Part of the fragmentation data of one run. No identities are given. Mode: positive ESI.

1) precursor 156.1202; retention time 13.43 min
# mass/charge, intensity (%)
72.937, 19
73.938, 8
77.042, 10
90.948, 11
91.948, 4
93.037, 6
96.052, 5
105.073, 100
113.964, 21
114.966, 21
131.974, 15
132.976, 17
133.104, 36

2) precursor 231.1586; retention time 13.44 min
# mass/charge, intensity (%)
62.060, 64
81.100, 47
86.097, 50
91.054, 53
95.049, 47
105.070, 66
119.086, 81
135.117, 70
157.100, 100
171.116, 93
185.133, 73
187.112, 54
213.127, 58
213.163, 98

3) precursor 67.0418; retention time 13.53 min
# mass/charge, intensity (%)
53.003, 22
65.039, 100

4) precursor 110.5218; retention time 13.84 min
# mass/charge, intensity (%)
72.937, 4
77.999, 4
87.004, 100
88.004, 54
96.009, 24
97.009, 64
106.015, 6

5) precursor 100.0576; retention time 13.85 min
# mass/charge, intensity (%)
59.031, 13
61.011, 14
62.990, 8
75.026, 14
77.042, 100
79.021, 22
81.000, 10
93.037, 43
95.016, 6
96.995, 5
100.058, 17

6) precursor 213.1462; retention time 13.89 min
# mass/charge, intensity (%)
73.065, 4
83.086, 3
88.076, 10
92.078, 3
95.086, 3
121.101, 4
121.957, 5
141.054, 4
151.956, 3
157.101, 5
171.116, 3
172.170, 4
195.138, 9
213.146, 100

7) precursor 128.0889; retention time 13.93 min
# mass/charge, intensity (%)
59.031, 5
62.990, 11
75.026, 5
77.042, 94
79.021, 5
81.000, 16
93.037, 36
96.995, 7
105.073, 100
111.092, 6
128.089, 9

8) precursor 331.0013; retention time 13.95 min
# mass/charge, intensity (%)
98.984, 100
174.992, 11
176.989, 21

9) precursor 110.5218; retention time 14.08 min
# mass/charge, intensity (%)
70.065, 4
72.937, 4
87.004, 100
88.004, 35
96.009, 29
97.010, 56
106.015, 9

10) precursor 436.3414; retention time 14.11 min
# mass/charge, intensity (%)
76.947, 16
92.081, 24
98.094, 17
184.072, 100
203.974, 21
272.994, 19
305.754, 20
309.257, 76
355.262, 77
373.272, 79
436.338, 70

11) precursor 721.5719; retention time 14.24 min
# mass/charge, intensity (%)
184.073, 29
185.077, 5
337.234, 10
721.572, 100

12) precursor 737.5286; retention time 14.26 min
# mass/charge, intensity (%)
184.073, 100
554.470, 17

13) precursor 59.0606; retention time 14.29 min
# mass/charge, intensity (%)
50.833, 2
59.061, 100

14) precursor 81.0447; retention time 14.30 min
# mass/charge, intensity (%)
53.039, 4
54.034, 100
79.054, 12
81.045, 54

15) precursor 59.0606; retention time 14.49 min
# mass/charge, intensity (%)
50.903, 3
55.126, 4
55.138, 3
56.844, 3
59.061, 100

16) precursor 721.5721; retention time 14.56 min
# mass/charge, intensity (%)
184.073, 18
185.077, 3
337.234, 10
721.573, 100

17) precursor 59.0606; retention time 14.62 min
# mass/charge, intensity (%)
59.049, 26
59.061, 100
59.069, 25

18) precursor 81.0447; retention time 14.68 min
# mass/charge, intensity (%)
53.039, 4
54.034, 100
79.054, 8
81.045, 47

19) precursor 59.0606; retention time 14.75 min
# mass/charge, intensity (%)
57.853, 2
59.049, 20
59.061, 100
59.069, 28

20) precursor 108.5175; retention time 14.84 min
# mass/charge, intensity (%)
67.054, 36
81.045, 16
86.007, 100
95.012, 21

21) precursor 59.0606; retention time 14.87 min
# mass/charge, intensity (%)
50.664, 3
52.143, 2
59.061, 100

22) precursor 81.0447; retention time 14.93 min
# mass/charge, intensity (%)
54.034, 100
81.045, 43

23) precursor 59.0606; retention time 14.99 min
# mass/charge, intensity (%)
57.257, 3
59.061, 100

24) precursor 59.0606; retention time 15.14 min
# mass/charge, intensity (%)
50.859, 3
51.688, 3
52.437, 3
57.026, 3
59.061, 100

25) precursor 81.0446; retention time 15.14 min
# mass/charge, intensity (%)
53.039, 5
54.034, 100
79.054, 11
81.045, 53

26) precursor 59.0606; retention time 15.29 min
# mass/charge, intensity (%)
56.353, 3
56.676, 3
59.061, 100

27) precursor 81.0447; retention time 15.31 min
# mass/charge, intensity (%)
54.034, 100
79.054, 5
81.045, 50

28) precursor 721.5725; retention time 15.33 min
# mass/charge, intensity (%)
184.073, 18
185.077, 2
337.234, 10
721.573, 100

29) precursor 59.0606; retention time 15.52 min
# mass/charge, intensity (%)
59.049, 21
59.061, 100
59.069, 34

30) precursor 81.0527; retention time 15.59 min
# mass/charge, intensity (%)
54.034, 100
81.053, 60

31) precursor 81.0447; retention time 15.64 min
# mass/charge, intensity (%)
53.039, 12
54.034, 100
79.054, 20
81.045, 67

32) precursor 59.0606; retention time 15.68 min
# mass/charge, intensity (%)
52.356, 2
53.430, 2
54.803, 3
56.174, 3
59.061, 100

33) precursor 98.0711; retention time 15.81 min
# mass/charge, intensity (%)
54.034, 5
55.055, 3
56.037, 3
56.050, 12
57.045, 18
70.065, 12
71.060, 8
71.069, 5
81.045, 14
98.071, 100

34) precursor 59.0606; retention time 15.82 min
# mass/charge, intensity (%)
50.245, 4
56.828, 5
59.061, 100

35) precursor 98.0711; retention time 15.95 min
# mass/charge, intensity (%)
56.037, 4
56.050, 12
57.045, 13
57.053, 7
63.076, 3
70.065, 14
71.061, 8
71.069, 5
81.045, 12
81.070, 4
93.048, 3
93.054, 3
98.071, 100

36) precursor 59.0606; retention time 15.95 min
# mass/charge, intensity (%)
51.711, 2
53.724, 3
59.061, 100

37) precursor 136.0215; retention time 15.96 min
# mass/charge, intensity (%)
68.050, 1
95.060, 3
109.076, 4
136.022, 100

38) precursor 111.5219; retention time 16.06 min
# mass/charge, intensity (%)
88.004, 65
89.002, 51
97.010, 100
98.007, 73
106.015, 13
107.012, 10
109.028, 6

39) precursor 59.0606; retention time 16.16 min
# mass/charge, intensity (%)
56.193, 4
59.061, 100

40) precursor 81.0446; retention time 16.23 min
# mass/charge, intensity (%)
53.039, 6
54.034, 100
79.054, 12
81.045, 57

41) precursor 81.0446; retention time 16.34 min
# mass/charge, intensity (%)
54.034, 100
79.054, 6
81.045, 50

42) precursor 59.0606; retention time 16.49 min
# mass/charge, intensity (%)
56.148, 3
59.061, 100

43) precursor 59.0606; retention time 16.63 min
# mass/charge, intensity (%)
52.587, 4
59.061, 100

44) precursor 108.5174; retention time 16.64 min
# mass/charge, intensity (%)
54.034, 44
67.029, 56
67.054, 50
68.050, 85
80.050, 60
81.045, 49
82.065, 95
86.007, 100

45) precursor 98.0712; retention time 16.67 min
# mass/charge, intensity (%)
56.037, 5
56.050, 12
57.045, 21
66.940, 3
70.065, 16
72.937, 5
81.045, 11
86.928, 4
98.071, 100

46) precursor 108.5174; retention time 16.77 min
# mass/charge, intensity (%)
54.041, 30
67.054, 48
68.050, 64
81.045, 39
81.071, 39
82.065, 61
86.006, 100
95.012, 31

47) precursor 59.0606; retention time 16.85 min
# mass/charge, intensity (%)
52.402, 3
59.061, 100

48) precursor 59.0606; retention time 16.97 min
# mass/charge, intensity (%)
51.227, 2
51.482, 3
51.761, 3
59.061, 100

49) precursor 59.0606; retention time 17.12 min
# mass/charge, intensity (%)
53.300, 4
59.061, 100

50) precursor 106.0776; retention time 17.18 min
# mass/charge, intensity (%)
64.927, 15
91.054, 100
93.993, 4
106.078, 12

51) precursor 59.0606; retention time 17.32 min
# mass/charge, intensity (%)
51.717, 4
54.551, 4
56.498, 4
59.061, 100

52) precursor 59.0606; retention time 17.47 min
# mass/charge, intensity (%)
50.738, 2
59.061, 100

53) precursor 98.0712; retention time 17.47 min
# mass/charge, intensity (%)
56.037, 7
56.050, 11
57.045, 17
70.065, 10
71.060, 6
80.946, 4
81.045, 10
98.071, 100

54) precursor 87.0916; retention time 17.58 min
# mass/charge, intensity (%)
70.065, 35
87.092, 100

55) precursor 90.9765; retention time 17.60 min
# mass/charge, intensity (%)
57.935, 38
59.931, 14
65.039, 24
67.912, 11
70.880, 12
82.020, 12
88.004, 100
89.002, 51

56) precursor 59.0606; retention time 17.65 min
# mass/charge, intensity (%)
51.808, 2
52.389, 2
59.061, 100

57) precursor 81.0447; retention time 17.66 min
# mass/charge, intensity (%)
54.034, 100
79.054, 10
81.045, 45

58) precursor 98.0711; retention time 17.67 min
# mass/charge, intensity (%)
53.895, 3
56.050, 7
57.045, 13
57.053, 4
70.065, 12
71.060, 6
71.068, 7
81.045, 10
98.071, 100

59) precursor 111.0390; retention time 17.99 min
# mass/charge, intensity (%)
87.004, 6
88.004, 91
97.009, 100
106.015, 11
109.028, 7

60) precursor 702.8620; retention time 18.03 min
# mass/charge, intensity (%)
90.976, 11
158.964, 17
226.951, 100
294.938, 7
362.926, 21
430.913, 5

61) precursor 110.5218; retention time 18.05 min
# mass/charge, intensity (%)
72.937, 5
77.999, 5
87.004, 100
88.004, 45
96.009, 32
97.010, 63
106.015, 9

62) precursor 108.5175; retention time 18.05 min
# mass/charge, intensity (%)
67.935, 12
85.007, 19
86.006, 100
94.012, 5
95.012, 21

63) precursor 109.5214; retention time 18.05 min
# mass/charge, intensity (%)
72.937, 4
86.006, 4
87.004, 100
96.009, 29

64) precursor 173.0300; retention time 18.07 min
# mass/charge, intensity (%)
99.003, 5
100.112, 4
122.019, 34
132.004, 15
148.977, 5
149.940, 11
149.980, 5
150.014, 100

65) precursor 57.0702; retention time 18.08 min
# mass/charge, intensity (%)
53.002, 100

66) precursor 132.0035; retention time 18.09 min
# mass/charge, intensity (%)
72.937, 100
88.004, 60
89.002, 36
90.903, 16
90.948, 59
97.009, 73
98.007, 44
99.003, 42
106.015, 8
108.958, 14
113.964, 52
115.964, 16
117.959, 10
122.019, 89

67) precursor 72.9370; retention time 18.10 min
# mass/charge, intensity (%)
55.055, 100
72.937, 11

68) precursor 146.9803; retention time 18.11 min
# mass/charge, intensity (%)
64.927, 6
122.019, 4
123.964, 37
124.015, 100
128.951, 10
142.026, 17

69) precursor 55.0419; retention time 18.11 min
# mass/charge, intensity (%)
53.003, 29
53.039, 59
55.042, 100

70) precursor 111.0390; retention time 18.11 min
# mass/charge, intensity (%)
87.004, 18
88.004, 70
97.010, 100
106.015, 18

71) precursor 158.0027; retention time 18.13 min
# mass/charge, intensity (%)
74.938, 5
97.008, 26
106.992, 37
111.968, 6
112.112, 6
115.964, 12
116.960, 10
116.968, 8
125.003, 100
133.974, 6
134.972, 12

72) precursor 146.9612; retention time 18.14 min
# mass/charge, intensity (%)
64.927, 5
122.019, 4
123.964, 28
124.015, 100
128.951, 12
142.026, 16
146.961, 11

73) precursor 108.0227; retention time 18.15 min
# mass/charge, intensity (%)
68.943, 5
81.045, 5
85.007, 100
94.012, 25
106.030, 4

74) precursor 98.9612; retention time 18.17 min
# mass/charge, intensity (%)
56.965, 6
57.935, 14
72.937, 29
87.004, 100
88.004, 25
90.948, 16
96.009, 23
97.010, 33

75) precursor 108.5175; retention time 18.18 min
# mass/charge, intensity (%)
67.054, 6
67.935, 19
77.001, 4
85.007, 20
86.006, 100
88.952, 4
94.012, 7
95.012, 29

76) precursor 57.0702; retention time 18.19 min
# mass/charge, intensity (%)
53.003, 100

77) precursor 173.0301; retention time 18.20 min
# mass/charge, intensity (%)
90.903, 22
108.914, 4
122.019, 28
131.930, 33
132.004, 14
148.977, 5
149.940, 100
149.979, 8
150.014, 88
167.951, 10

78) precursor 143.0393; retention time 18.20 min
# mass/charge, intensity (%)
56.943, 6
72.937, 11
73.938, 7
79.018, 5
88.023, 6
90.948, 11
97.008, 22
113.964, 9
114.965, 15
118.967, 13
119.968, 10
120.024, 100
132.977, 13

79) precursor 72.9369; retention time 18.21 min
# mass/charge, intensity (%)
53.039, 5
55.055, 100
72.937, 12

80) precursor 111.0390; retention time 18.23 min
# mass/charge, intensity (%)
87.004, 16
88.004, 69
96.009, 5
97.010, 100
106.015, 13
109.028, 6

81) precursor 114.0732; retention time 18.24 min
# mass/charge, intensity (%)
72.937, 100
90.948, 37
108.958, 5

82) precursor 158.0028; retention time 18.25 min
# mass/charge, intensity (%)
74.938, 4
97.008, 26
106.992, 33
111.968, 7
115.964, 8
116.962, 6
116.968, 6
125.003, 100
134.971, 9

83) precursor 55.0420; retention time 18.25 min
# mass/charge, intensity (%)
51.023, 3
53.003, 33
53.039, 64
55.042, 100

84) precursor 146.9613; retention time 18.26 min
# mass/charge, intensity (%)
55.935, 5
64.927, 5
122.019, 5
123.964, 32
124.015, 100
128.951, 19
142.026, 16
146.961, 18

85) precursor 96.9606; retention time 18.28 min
# mass/charge, intensity (%)
55.935, 100
85.007, 6
86.006, 16

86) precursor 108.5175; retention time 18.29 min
# mass/charge, intensity (%)
67.054, 10
67.935, 24
77.001, 4
81.070, 5
85.007, 21
86.006, 100
94.012, 6
95.012, 25

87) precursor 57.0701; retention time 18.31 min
# mass/charge, intensity (%)
53.003, 100

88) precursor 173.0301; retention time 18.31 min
# mass/charge, intensity (%)
90.903, 22
99.003, 5
108.914, 4
113.963, 6
122.019, 34
125.961, 5
131.930, 39
132.004, 15
148.977, 11
149.940, 100
149.979, 11
150.014, 95
167.951, 8

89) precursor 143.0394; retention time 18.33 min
# mass/charge, intensity (%)
72.937, 9
73.937, 5
78.997, 5
90.948, 7
97.008, 20
113.964, 5
114.966, 11
118.968, 7
119.968, 6
120.024, 100
132.977, 9

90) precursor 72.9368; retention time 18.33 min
# mass/charge, intensity (%)
53.039, 4
55.055, 100
72.937, 14

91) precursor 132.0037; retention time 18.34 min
# mass/charge, intensity (%)
72.937, 100
86.096, 7
88.004, 5
90.903, 14
90.948, 65
97.009, 5
99.003, 16
108.958, 18
113.964, 62
122.019, 29

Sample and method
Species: Homo sapiens
Extract: wet
Treatment: omnivore diet
Method: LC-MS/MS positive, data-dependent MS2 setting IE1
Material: stool
Data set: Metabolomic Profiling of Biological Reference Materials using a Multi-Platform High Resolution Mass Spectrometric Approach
